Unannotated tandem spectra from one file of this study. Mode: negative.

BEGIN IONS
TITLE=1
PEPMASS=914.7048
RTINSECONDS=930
96.9697 844
194.9467 268
198.9183 256
210.8726 222
341.0349 205
566.7394 999
584.7471 351
602.7612 425
664.7230 233
682.7355 236
822.1266 252
END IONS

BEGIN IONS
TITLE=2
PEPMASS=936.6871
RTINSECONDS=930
78.9589 723
96.9695 999
119.8594 410
257.8293 431
668.6841 746
686.7014 757
764.1647 463
END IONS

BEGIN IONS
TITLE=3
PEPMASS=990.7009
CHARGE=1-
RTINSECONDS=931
96.9699 248
176.9360 234
194.9467 267
198.1890 181
544.7585 354
580.7742 263
598.7864 999
646.4523 251
682.4672 188
683.0573 197
696.7679 253
END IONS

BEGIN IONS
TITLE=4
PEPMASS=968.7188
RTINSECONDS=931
78.9586 174
96.9696 683
155.9626 153
176.9366 260
194.9467 736
478.8184 242
522.7684 220
529.9804 162
576.8052 999
END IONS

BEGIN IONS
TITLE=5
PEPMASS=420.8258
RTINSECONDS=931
80.9650 999
179.1643 348
181.2132 272
289.7945 283
END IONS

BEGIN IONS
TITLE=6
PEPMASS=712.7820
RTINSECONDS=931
78.9588 111
96.9697 999
145.8144 79
165.2067 93
165.8246 78
176.9361 496
194.9473 420
216.9280 163
362.0639 93
END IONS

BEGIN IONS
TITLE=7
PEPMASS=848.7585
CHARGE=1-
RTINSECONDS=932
65.9495 143
96.9695 246
146.1312 151
176.9356 232
190.1627 177
194.9467 999
196.7991 147
456.8456 848
549.3350 172
END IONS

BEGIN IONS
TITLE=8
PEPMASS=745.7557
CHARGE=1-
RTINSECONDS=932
72.9047 87
75.1044 92
96.9698 999
198.9178 172
216.9281 176
226.8595 89
352.0670 105
END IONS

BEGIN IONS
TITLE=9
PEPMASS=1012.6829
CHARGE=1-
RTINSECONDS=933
78.9583 542
96.9694 999
120.9795 579
175.1753 505
351.2428 543
566.7394 962
718.7618 888
722.6238 680
738.3549 627
END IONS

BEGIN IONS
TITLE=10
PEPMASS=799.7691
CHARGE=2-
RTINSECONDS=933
176.9360 454
194.9465 583
216.9286 93
219.5267 101
245.9154 96
250.5806 104
288.0863 120
368.5958 106
375.1540 110
700.7311 174
718.7459 999
816.7266 764
1304.9324 158
1519.1462 158
END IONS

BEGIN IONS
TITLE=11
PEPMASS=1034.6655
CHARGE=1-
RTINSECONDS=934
90.0935 535
96.9699 911
191.9833 490
279.9032 525
281.1068 498
424.1086 509
516.9704 503
668.6868 665
686.6989 889
704.7075 999
740.7220 792
958.3237 498
END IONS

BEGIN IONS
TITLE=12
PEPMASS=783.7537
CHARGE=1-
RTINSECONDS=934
74.9728 124
78.9588 173
96.9696 999
176.9364 538
194.9463 296
216.9296 212
249.1414 132
482.2510 138
648.8824 167
680.3243 151
END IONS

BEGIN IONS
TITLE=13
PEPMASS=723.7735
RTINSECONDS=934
78.9587 124
96.9696 999
176.9357 477
194.9472 458
198.9179 177
209.1957 93
294.9349 99
351.1320 112
455.1779 105
475.7016 101
562.6334 111
END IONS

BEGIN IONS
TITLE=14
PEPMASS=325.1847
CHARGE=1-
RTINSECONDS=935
56.9662 6
183.0128 34
325.1845 999
END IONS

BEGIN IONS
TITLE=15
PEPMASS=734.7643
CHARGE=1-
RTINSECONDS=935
78.9588 117
96.9697 999
100.9603 108
176.9363 681
194.9471 545
216.9291 165
296.2853 114
340.0853 134
440.2549 125
452.7851 122
END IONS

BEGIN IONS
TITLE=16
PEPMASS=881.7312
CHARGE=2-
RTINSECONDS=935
151.7777 121
165.9681 136
176.9361 784
194.9467 999
198.9174 213
216.9278 694
236.3630 162
344.6065 193
587.7954 702
690.7060 223
980.6456 412
1078.6200 342
1298.2261 254
END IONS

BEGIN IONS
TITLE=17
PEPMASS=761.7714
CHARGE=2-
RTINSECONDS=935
176.9362 728
194.9472 999
208.9028 94
216.9285 121
504.7104 104
585.6038 104
597.1443 97
686.6946 129
704.7062 202
722.7327 141
740.7297 435
765.9122 113
838.6998 670
1255.6069 117
END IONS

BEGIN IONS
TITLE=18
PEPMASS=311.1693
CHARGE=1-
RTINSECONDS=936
60.0696 5
64.8842 5
123.1520 5
149.0973 7
183.0125 22
216.0111 7
241.7445 6
311.1692 999
END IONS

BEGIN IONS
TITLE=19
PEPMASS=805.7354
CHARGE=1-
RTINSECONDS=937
71.8984 156
78.9587 337
96.9697 999
107.9095 178
182.9521 195
188.2374 190
216.9284 382
401.2039 217
403.0275 195
483.4007 187
END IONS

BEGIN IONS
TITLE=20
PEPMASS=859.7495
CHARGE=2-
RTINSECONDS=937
176.9362 426
194.9466 999
216.9278 113
328.8941 101
616.1973 104
668.4077 114
679.3484 110
686.6948 117
718.7462 117
722.7209 401
740.7285 392
838.7098 583
936.6823 413
1279.7841 149
END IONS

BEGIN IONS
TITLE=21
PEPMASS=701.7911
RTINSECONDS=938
96.9695 999
176.9359 204
194.9466 736
216.9306 128
416.2710 116
618.3950 111
692.4837 110
END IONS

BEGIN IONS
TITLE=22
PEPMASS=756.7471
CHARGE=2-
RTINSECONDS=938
183.1281 273
194.9461 405
198.9180 999
216.9289 590
222.8659 332
298.9245 282
306.1518 277
457.0209 314
1322.5410 366
END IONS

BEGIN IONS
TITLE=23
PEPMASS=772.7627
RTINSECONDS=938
96.9696 444
176.9360 270
194.1262 51
194.9468 344
198.9172 82
369.0692 69
424.7957 479
442.8079 999
460.8199 503
478.8285 629
522.7728 114
540.7837 238
558.7941 270
576.8078 81
END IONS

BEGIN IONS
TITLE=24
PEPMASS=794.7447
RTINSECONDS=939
96.9697 946
176.9365 267
180.2003 162
198.9183 168
326.3973 165
442.8066 246
449.9461 143
464.7872 288
482.7963 167
526.7441 999
544.7556 670
562.7670 290
580.7784 364
598.7885 237
END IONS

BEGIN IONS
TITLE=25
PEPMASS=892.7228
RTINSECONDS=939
96.9697 666
176.9362 579
194.9465 284
198.9185 248
216.9285 370
217.7601 190
304.6871 191
436.1721 185
464.7885 318
526.7443 350
544.7566 714
562.7721 178
580.7783 303
598.7900 999
END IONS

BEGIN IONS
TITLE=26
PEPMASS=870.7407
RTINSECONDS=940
96.9698 572
98.9945 158
105.9052 170
120.9469 165
176.9359 338
194.9467 701
442.8067 701
460.8163 999
478.8280 727
525.1069 217
576.8075 271
END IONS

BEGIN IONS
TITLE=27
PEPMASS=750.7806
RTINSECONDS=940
78.9588 58
94.1050 63
96.9695 481
176.9357 307
194.9465 349
198.9191 96
216.9283 282
318.8775 252
336.8864 105
340.8603 72
402.8175 136
420.8262 637
438.8353 475
456.8468 999
END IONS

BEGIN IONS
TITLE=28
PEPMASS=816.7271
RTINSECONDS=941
67.9931 167
78.9588 179
96.9698 999
109.9764 176
216.9301 212
265.7494 212
278.8406 193
508.1560 206
548.7189 237
566.7416 683
571.1187 198
602.7607 301
620.7695 213
755.7561 202
END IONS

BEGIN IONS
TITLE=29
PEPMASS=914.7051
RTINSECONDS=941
78.9586 172
96.9695 999
136.9636 138
176.9354 135
198.9178 180
216.9283 168
340.2076 144
471.7701 146
566.7357 268
584.7504 500
620.7681 281
682.7235 240
714.4253 178
END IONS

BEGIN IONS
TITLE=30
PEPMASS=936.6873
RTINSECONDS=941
71.9545 452
78.9587 501
96.9695 926
368.1588 573
668.6917 999
686.6971 958
733.9457 574
END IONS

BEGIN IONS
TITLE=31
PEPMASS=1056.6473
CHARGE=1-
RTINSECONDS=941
96.9699 969
103.8504 732
104.8852 811
104.9069 706
114.9310 658
708.6793 999
930.0693 772
931.5071 931
END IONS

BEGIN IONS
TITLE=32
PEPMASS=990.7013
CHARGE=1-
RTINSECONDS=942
96.9697 720
216.9303 199
253.1551 190
311.2096 192
425.3798 204
544.7542 284
562.7827 214
580.7796 318
598.7859 999
619.1406 222
633.6314 210
756.3428 220
END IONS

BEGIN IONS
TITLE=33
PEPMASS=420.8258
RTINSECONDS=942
59.9551 560
69.8973 468
69.9685 400
80.9649 999
END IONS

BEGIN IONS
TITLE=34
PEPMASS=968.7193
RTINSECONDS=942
84.9976 135
88.0973 132
96.9696 616
176.9362 318
181.9690 146
194.9464 337
244.0971 137
304.8071 180
576.8055 999
946.3575 172
END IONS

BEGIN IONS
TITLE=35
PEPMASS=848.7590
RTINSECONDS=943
96.9694 216
157.8245 156
176.9363 295
194.9465 880
216.9287 213
456.8452 999
END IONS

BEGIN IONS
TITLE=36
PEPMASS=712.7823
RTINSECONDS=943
66.9023 99
76.0129 87
78.9585 154
96.9695 999
111.0362 82
149.1837 82
176.9360 485
194.9467 718
216.9284 99
223.0485 123
275.3301 117
302.0250 95
374.9160 114
639.7139 113
END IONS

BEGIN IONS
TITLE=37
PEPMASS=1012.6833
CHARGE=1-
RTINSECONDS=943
78.9587 554
96.9695 746
134.8876 620
150.8870 578
194.9482 833
258.0664 631
463.0754 648
584.7499 758
620.7716 765
664.7229 698
718.7404 999
930.2479 597
END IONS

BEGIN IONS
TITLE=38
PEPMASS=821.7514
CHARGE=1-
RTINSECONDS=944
78.9587 163
96.9697 999
176.9363 646
194.9469 831
198.8473 185
216.9292 186
282.7055 187
319.1723 178
506.3354 162
540.7461 192
600.1754 170
END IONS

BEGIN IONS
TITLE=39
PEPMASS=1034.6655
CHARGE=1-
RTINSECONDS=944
96.9698 769
130.1553 536
156.8144 599
434.8130 653
668.6865 999
740.7287 966
END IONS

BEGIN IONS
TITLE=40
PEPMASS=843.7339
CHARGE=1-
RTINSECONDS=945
74.9923 194
96.9697 999
176.9360 377
198.9156 252
591.6104 257
750.2924 290
752.3325 279
END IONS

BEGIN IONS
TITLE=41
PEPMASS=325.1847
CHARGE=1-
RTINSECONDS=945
101.8770 6
116.0493 7
152.9991 8
183.0123 11
325.1847 999
END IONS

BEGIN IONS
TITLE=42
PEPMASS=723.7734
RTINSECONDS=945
78.9590 89
96.9696 999
176.9361 494
194.9465 564
264.3066 98
365.2414 107
381.3421 98
433.7694 119
541.5342 151
END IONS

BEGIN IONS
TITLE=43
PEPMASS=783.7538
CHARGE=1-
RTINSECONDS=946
78.9586 125
84.0359 112
96.9695 999
176.9364 230
194.9468 401
198.9178 133
200.9379 123
216.9277 169
302.2654 105
313.0485 115
472.2321 142
749.0161 150
END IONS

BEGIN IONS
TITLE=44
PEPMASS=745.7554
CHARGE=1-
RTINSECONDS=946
74.9841 91
78.9587 146
96.9699 999
176.9361 171
198.9190 393
216.9277 168
270.8029 112
544.4228 109
END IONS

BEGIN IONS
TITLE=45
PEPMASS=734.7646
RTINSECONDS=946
78.9587 186
81.9857 92
96.9695 999
176.9367 205
194.9465 428
198.9181 194
216.9287 170
381.2867 114
539.2958 158
552.3071 107
END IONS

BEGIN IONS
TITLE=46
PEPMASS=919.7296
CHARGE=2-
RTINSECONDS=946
134.5023 114
139.0694 114
143.5769 141
176.9354 301
194.9468 999
203.9278 178
203.9579 157
208.6266 167
264.7929 165
542.0928 203
576.8066 977
824.6584 246
888.9576 236
958.6656 956
END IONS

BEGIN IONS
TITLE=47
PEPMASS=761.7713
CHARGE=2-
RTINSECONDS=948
176.9358 718
180.0401 91
190.7647 88
194.9464 999
611.2494 88
686.6981 164
704.7094 272
722.7179 179
740.7313 323
838.7073 523
891.6342 89
1066.3909 90
1162.7158 100
1444.1023 125
END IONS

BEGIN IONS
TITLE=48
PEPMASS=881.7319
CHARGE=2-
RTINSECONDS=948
162.5776 155
176.9355 496
194.9464 999
198.9183 228
214.5092 167
216.9280 502
310.8188 216
491.7668 226
721.4173 228
773.6465 250
860.6906 305
872.5966 243
980.6544 442
1078.6389 330
END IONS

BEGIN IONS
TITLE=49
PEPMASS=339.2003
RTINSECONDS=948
112.9752 26
183.0147 25
198.9185 36
200.9232 36
339.2001 999
END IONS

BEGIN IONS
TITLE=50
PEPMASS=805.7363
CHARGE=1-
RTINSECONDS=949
57.8890 164
78.9587 184
96.9697 999
118.9879 154
198.9189 237
216.9281 390
281.8834 192
464.0406 192
576.6625 196
735.5181 180
743.0294 175
769.6149 215
END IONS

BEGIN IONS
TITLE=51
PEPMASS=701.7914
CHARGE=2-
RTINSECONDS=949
96.9699 872
156.3553 105
176.9362 642
194.9463 999
468.5404 104
584.7534 212
602.7574 150
620.7678 428
682.7241 121
696.7786 112
718.7484 555
747.8222 110
816.7285 434
1014.5905 130
END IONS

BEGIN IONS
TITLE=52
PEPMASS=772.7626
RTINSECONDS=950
78.9588 169
96.9695 537
176.9367 405
194.9467 506
216.9284 117
420.8269 137
424.7965 466
442.8086 999
460.8195 845
478.8259 635
522.7773 164
540.7875 144
576.8069 134
730.1734 83
END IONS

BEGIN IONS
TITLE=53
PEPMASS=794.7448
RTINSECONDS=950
78.9587 118
96.9697 999
194.9468 190
198.9184 225
216.9285 396
261.3185 120
326.7397 105
424.7958 130
464.7861 223
526.7471 674
544.7516 789
562.7694 407
580.7767 217
598.7904 432
END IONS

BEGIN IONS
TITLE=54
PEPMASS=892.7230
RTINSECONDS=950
96.9696 702
101.0760 115
194.9472 228
309.2121 132
464.7894 205
526.7454 203
540.3843 149
541.4865 137
544.7538 524
562.7691 265
580.7771 295
598.7910 999
862.5253 160
END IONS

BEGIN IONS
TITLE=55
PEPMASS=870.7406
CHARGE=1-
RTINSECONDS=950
96.9696 999
115.9659 179
176.9361 742
194.9471 392
195.7844 184
442.8070 904
460.8177 377
478.8287 807
502.1137 198
576.8088 923
684.2974 234
END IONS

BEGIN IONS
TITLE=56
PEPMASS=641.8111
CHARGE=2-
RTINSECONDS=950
93.9569 102
96.9699 965
106.0738 114
113.1278 114
122.7422 121
176.9364 647
194.9468 999
283.1133 128
544.7606 375
562.7659 237
580.7751 527
598.7866 673
696.7667 459
END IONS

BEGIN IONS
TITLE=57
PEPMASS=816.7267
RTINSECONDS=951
96.9696 999
176.9363 299
198.9179 371
425.9686 230
445.5395 305
466.5065 229
472.2052 254
545.6459 261
548.7383 281
566.7409 401
584.7501 527
595.6426 254
602.7620 300
608.8586 248
END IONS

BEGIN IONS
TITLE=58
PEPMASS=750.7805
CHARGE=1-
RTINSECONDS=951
59.0761 49
96.9697 570
153.0677 62
176.9366 146
191.1588 62
194.9471 441
216.9283 343
318.8759 121
336.8845 82
402.8170 77
420.8270 767
438.8343 494
456.8473 999
461.6635 74
END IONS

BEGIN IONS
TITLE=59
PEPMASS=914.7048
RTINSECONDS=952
78.9589 338
89.9452 231
96.9698 859
198.9183 291
216.9285 274
328.7637 254
387.1721 253
490.1657 242
566.7344 456
584.7513 477
602.7627 300
620.7679 999
646.7051 311
656.9104 271
END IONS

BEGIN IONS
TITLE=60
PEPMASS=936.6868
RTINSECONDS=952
96.9694 824
171.9860 518
495.5294 461
502.7966 546
612.9156 487
627.2011 577
668.6925 999
686.6996 920
725.6212 524
748.6306 537
905.6888 513
END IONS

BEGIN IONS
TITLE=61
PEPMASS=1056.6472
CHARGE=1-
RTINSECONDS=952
78.9585 905
96.9699 830
99.0255 610
752.6176 893
770.6459 978
937.0773 999
1024.3879 951
END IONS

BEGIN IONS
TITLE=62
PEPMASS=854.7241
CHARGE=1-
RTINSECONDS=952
85.8943 218
96.9696 999
129.1515 204
216.9299 248
223.9295 197
564.1013 235
END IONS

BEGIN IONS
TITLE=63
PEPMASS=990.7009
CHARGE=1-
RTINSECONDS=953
96.9696 647
194.9469 160
198.9180 184
216.9271 191
252.2018 180
439.8760 184
544.7578 367
580.7810 211
598.7899 999
780.3661 177
787.7232 189
794.0148 211
838.6899 202
890.3702 192
END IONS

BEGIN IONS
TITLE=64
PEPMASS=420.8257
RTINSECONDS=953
70.0074 188
80.9649 999
159.1788 273
271.8329 262
292.0206 264
END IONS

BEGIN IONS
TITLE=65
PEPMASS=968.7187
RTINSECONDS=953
96.9700 627
144.0091 149
174.0152 168
176.9363 310
194.9466 835
247.0631 185
304.8982 173
442.8054 198
460.8199 198
539.1699 203
576.8074 999
END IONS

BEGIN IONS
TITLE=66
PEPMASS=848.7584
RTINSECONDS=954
77.9755 152
87.0116 143
96.9697 306
176.9356 290
194.9472 290
216.7745 153
281.2100 174
409.0310 198
420.8218 201
438.8355 288
456.8467 999
466.2022 204
555.4259 193
END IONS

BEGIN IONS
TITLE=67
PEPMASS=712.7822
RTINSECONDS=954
68.0571 80
78.9589 159
86.9055 83
96.9696 999
102.9237 84
148.9629 96
176.9360 730
194.9466 728
212.8031 101
216.9286 131
239.1734 90
485.6765 102
571.7184 104
END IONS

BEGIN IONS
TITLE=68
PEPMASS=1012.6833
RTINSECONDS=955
78.9585 322
82.9637 236
96.9696 999
137.8990 232
148.9981 293
174.1375 242
234.9266 303
308.2302 245
566.7388 439
584.7415 446
620.7679 940
928.4017 282
END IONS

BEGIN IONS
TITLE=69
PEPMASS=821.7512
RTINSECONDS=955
96.9698 999
176.9366 236
194.9464 451
216.9289 163
260.8434 95
405.3713 123
481.5762 113
808.3507 108
END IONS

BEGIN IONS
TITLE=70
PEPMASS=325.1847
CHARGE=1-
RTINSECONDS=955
55.9060 6
64.9362 6
170.1750 7
183.0126 26
325.1847 999
END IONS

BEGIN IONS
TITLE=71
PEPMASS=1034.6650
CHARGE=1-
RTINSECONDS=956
78.9588 415
96.9698 517
115.1168 489
163.1317 461
546.7229 497
686.7003 760
704.7120 606
740.7321 999
END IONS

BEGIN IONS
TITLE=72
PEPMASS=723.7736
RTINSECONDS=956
78.9587 132
96.9698 999
176.9360 243
194.9461 484
216.9278 157
239.9153 103
691.3812 128
END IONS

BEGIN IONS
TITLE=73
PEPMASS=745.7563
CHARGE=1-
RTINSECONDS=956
78.9585 200
96.9697 999
113.1378 128
167.8648 124
176.9367 204
194.9461 158
198.9184 214
216.9291 452
317.0714 124
334.4003 135
377.2073 129
438.5128 128
450.4447 140
656.3765 155
END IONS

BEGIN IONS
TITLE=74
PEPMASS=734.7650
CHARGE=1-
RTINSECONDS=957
77.9443 110
78.9586 215
96.9048 115
96.9698 999
123.9556 119
142.8342 116
176.9363 303
194.9468 261
198.9183 165
216.9289 271
END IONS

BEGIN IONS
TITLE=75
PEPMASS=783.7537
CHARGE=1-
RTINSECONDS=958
78.9585 144
96.9697 999
176.9363 572
194.9462 425
198.9177 242
216.9290 227
412.1224 112
518.9080 123
559.3433 122
565.6802 118
725.9559 135
END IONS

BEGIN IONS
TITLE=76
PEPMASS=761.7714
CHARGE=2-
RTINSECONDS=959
120.9321 115
176.8859 128
176.9357 939
194.9468 999
261.3795 121
332.3387 149
400.3937 139
511.0171 129
613.3476 144
686.6982 199
722.7171 239
740.7253 779
820.6926 203
838.7097 728
END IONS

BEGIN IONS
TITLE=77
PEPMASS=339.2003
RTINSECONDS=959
96.9695 44
113.1411 25
144.9981 29
198.9178 33
339.2003 999
END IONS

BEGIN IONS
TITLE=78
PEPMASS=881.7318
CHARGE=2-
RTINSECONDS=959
176.9362 247
194.9467 999
216.9286 171
400.4781 173
434.8902 180
457.6270 200
587.7944 365
828.6464 410
846.6456 229
980.6462 282
1031.0320 209
1078.6301 241
1255.4349 256
1649.6520 265
END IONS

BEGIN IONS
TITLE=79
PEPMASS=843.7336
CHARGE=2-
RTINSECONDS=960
176.9361 492
194.9465 438
198.9180 888
208.1837 175
211.5898 183
216.9285 999
259.1266 205
326.1866 188
331.2804 242
828.9363 263
882.6779 374
912.5510 278
966.6147 294
1357.4199 326
END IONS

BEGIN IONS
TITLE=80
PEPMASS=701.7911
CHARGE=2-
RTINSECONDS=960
96.9694 920
176.9358 693
194.9472 999
206.7105 104
313.3062 115
454.6102 107
584.7451 140
620.7712 464
718.7519 667
816.7264 330
905.1176 107
918.6448 108
1174.4542 108
1377.6396 145
END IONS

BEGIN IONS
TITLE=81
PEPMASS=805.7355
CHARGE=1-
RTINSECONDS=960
62.0768 150
78.9585 216
96.9697 999
145.8340 161
176.9372 151
183.8509 156
216.9298 168
765.9739 185
END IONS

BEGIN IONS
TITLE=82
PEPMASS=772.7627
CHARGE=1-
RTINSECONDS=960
78.9588 111
96.9697 602
176.9363 114
194.9468 369
216.9294 129
318.8759 111
424.7956 575
442.8073 999
460.8195 819
478.8275 807
522.7716 321
540.7841 140
558.8008 122
576.8035 142
END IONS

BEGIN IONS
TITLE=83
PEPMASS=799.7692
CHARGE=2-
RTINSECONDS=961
176.9360 335
194.9460 999
424.4885 162
466.1797 170
558.8739 178
620.7718 327
718.7523 380
728.3003 181
816.7238 782
853.1544 195
871.3373 212
873.9737 207
1056.0581 228
1306.1017 212
END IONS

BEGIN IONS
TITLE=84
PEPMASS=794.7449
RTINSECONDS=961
78.9587 209
96.9699 999
176.9369 163
194.9467 276
198.9183 186
442.8029 236
464.7892 822
482.7976 172
526.7436 909
544.7574 870
562.7676 616
580.7741 495
583.3382 163
598.7889 227
END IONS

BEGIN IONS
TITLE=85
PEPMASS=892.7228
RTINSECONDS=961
82.9443 163
85.0937 148
96.9697 662
176.9360 317
194.9449 190
216.9272 279
464.7912 229
526.7457 303
544.7567 761
562.7686 393
580.7791 748
598.7881 999
609.6800 201
620.1711 208
END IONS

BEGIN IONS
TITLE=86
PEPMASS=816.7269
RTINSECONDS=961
96.9695 619
289.8119 326
352.2617 319
548.7294 375
566.7405 485
584.7495 999
589.9310 303
599.7029 310
602.7629 429
END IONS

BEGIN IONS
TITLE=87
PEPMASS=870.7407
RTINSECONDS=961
61.0120 147
63.9272 133
78.9590 170
96.9696 936
176.9367 394
194.9467 999
204.9746 197
442.8080 874
460.8177 975
468.5027 218
489.0027 188
522.7772 203
576.8066 643
END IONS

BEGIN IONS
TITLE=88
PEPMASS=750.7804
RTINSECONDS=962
96.9696 350
149.0055 64
176.9360 128
194.9470 359
216.9284 285
318.8772 277
336.8883 95
371.9265 58
402.8123 92
420.8257 548
433.8833 60
438.8358 415
456.8474 999
540.5507 65
END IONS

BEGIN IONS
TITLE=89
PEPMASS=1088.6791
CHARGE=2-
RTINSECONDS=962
194.9472 139
214.7791 128
240.4093 127
260.0424 137
326.9677 137
393.8719 166
397.8904 158
421.2840 216
470.9421 173
580.7834 193
598.7899 999
647.7756 807
696.7628 780
END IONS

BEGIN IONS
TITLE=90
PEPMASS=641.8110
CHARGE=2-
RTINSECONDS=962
93.5667 121
96.9697 999
149.5544 125
176.9363 493
194.9466 990
216.9287 228
286.2637 121
478.8344 131
544.7573 424
562.7652 194
580.7769 395
598.7865 674
696.7625 497
1206.1222 131
END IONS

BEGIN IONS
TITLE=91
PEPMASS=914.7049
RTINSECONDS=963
96.9696 999
109.0965 172
198.9170 186
293.1679 180
326.6958 195
479.1525 185
494.8833 200
566.7384 923
584.7557 270
602.7571 689
620.7721 852
636.2466 169
646.6982 245
657.1295 198
END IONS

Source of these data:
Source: Homo sapiens
Acquired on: Thermo Q Exactive Orbitrap
Study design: Lipidomics of LNCaP AI prostate cancer cells, with THEM6 knockout clones studied against control cells. Runs are labelled T0, T1 and T7 across three independent experiments, and in positive and negative polarity.
Strain: LNCaP AI
Extract: butanol-methanol (1:1)
Method: negative polarity, reversed-phase C18
Material: LNCaP AI cells
Sample: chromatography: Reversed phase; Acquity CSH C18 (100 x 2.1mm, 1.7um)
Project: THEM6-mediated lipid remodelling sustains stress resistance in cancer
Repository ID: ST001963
